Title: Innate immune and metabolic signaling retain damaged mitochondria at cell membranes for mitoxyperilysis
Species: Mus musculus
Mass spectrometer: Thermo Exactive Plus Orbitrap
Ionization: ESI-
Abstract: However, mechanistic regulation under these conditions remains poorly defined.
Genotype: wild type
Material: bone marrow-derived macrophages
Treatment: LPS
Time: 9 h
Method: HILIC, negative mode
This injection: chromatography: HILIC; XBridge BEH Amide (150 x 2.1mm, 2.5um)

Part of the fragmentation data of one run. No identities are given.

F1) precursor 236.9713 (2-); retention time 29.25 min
59.013 35
176.971 22
194.982 100

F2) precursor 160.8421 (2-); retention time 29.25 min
50.627 1
52.654 1
53.144 1
54.697 1
56.329 2
56.821 1
59.013 2
61.732 1
67.564 1
70.006 2
71.895 1
73.029 4
73.622 1
77.595 2
78.611 1
93.702 2
111.037 2
112.500 2
112.913 2
125.900 2
138.845 2
160.842 100

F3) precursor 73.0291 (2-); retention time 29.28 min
50.893 1
51.157 1
52.646 1
52.775 1
53.443 1
54.250 1
54.292 1
56.443 1
57.623 1
69.504 1
70.576 1
73.029 100
86.996 1

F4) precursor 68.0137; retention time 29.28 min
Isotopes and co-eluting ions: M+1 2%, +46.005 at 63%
50.003 53
65.998 3
68.014 100

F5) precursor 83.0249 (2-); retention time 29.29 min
53.364 5
54.664 5
65.014 14
65.477 6
66.959 5
68.001 7
69.487 5
81.145 5
83.025 100
87.064 6
91.634 6
102.291 5

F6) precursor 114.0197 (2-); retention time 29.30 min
52.018 6
56.202 3
62.078 4
62.398 3
63.456 3
68.866 3
69.874 4
71.332 3
72.009 15
72.993 19
75.335 4
77.087 4
85.645 3
91.050 3
96.009 100
114.020 31
119.735 4
125.913 3
131.026 4

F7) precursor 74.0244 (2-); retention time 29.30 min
50.447 3
54.871 3
56.443 3
57.993 50
58.005 8
58.771 3
58.828 3
60.842 3
67.795 3
71.717 3
74.024 100
80.155 3
80.161 3

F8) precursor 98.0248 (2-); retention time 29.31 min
53.213 1
61.640 1
73.291 1
75.143 1
76.063 1
76.387 1
80.348 1
95.885 1
98.025 100

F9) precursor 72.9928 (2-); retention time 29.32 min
53.521 1
53.702 1
56.133 1
56.283 1
59.837 1
67.438 1
70.337 1
72.993 100
88.804 1

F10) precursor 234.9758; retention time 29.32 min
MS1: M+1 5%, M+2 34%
59.013 100
131.973 10
175.963 8

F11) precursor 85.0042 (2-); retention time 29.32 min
50.150 1
50.857 1
57.051 1
57.993 14
59.998 1
68.795 1
82.036 1
83.132 1
83.167 1
85.004 100
91.632 2
92.794 1
99.788 1

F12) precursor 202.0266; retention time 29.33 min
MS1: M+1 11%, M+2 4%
59.013 100
60.017 13
158.036 7
202.027 7

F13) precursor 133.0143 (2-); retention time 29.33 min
59.013 4
71.013 35
72.993 10
89.024 7
115.004 100
133.014 40

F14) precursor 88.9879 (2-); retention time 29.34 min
54.552 4
58.504 4
59.013 100
59.384 4
60.993 48
62.389 5
65.346 4
70.739 5
77.754 4
86.768 5
88.988 36
94.107 4
96.466 5
108.308 4

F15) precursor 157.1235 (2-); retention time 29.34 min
51.628 1
54.030 2
57.034 2
59.013 20
67.039 1
72.993 3
75.008 7
86.414 1
94.440 2
97.066 10
99.699 2
110.933 2
111.285 2
112.185 2
112.562 2
113.061 3
113.097 7
114.989 44
139.077 7
140.257 2
157.124 100
179.184 2

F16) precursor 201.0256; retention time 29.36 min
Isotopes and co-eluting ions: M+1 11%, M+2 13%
59.013 100
157.036 10
159.015 3
201.026 7

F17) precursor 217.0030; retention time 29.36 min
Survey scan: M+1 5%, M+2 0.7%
59.013 100
156.999 3
174.993 42
217.003 8

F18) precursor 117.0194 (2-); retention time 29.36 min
73.029 100
99.009 10
117.019 25

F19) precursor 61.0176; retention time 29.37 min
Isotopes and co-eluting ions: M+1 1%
60.988 8
60.993 3
61.018 100

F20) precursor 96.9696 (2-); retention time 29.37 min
78.959 100
96.970 25

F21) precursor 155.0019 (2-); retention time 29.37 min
51.118 48
55.513 52
56.174 62
58.436 48
59.013 100
88.406 60
91.634 73
98.409 66
128.980 73
133.536 73
137.061 66
140.612 61
146.882 67

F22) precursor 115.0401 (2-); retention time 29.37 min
59.013 20
71.013 5
71.050 100
73.029 3
73.040 3
97.030 10
115.040 52

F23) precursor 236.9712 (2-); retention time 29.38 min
59.013 38
78.959 3
176.971 21
194.982 100

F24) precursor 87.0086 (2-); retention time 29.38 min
54.536 9
55.573 9
75.220 9
79.665 10
87.008 100

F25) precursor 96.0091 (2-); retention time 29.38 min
51.242 4
52.019 28
56.793 4
60.476 5
61.841 5
62.610 4
63.950 5
64.217 4
65.267 4
65.415 4
65.616 5
67.180 4
68.014 14
77.969 29
82.652 5
93.115 5
96.009 100

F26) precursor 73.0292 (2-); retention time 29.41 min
54.592 1
57.947 1
62.475 1
73.029 100
87.986 1

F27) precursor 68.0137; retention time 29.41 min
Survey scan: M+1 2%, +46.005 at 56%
50.003 56
65.998 3
68.014 100

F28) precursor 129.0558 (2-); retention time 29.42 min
50.003 3
55.973 3
57.034 26
58.785 4
59.013 51
61.596 3
68.998 4
72.726 4
73.699 4
76.680 4
78.825 4
81.333 4
83.050 5
85.029 31
85.066 29
97.087 4
111.045 25
120.308 4
129.056 100
130.846 4

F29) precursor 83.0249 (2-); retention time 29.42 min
51.791 4
55.133 5
57.068 5
58.445 4
60.514 4
63.477 6
65.014 7
66.459 5
77.671 5
78.791 5
83.025 100

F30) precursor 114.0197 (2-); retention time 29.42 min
52.019 8
53.016 3
72.009 19
72.993 23
95.860 3
96.009 100
99.178 4
114.020 26
130.142 4
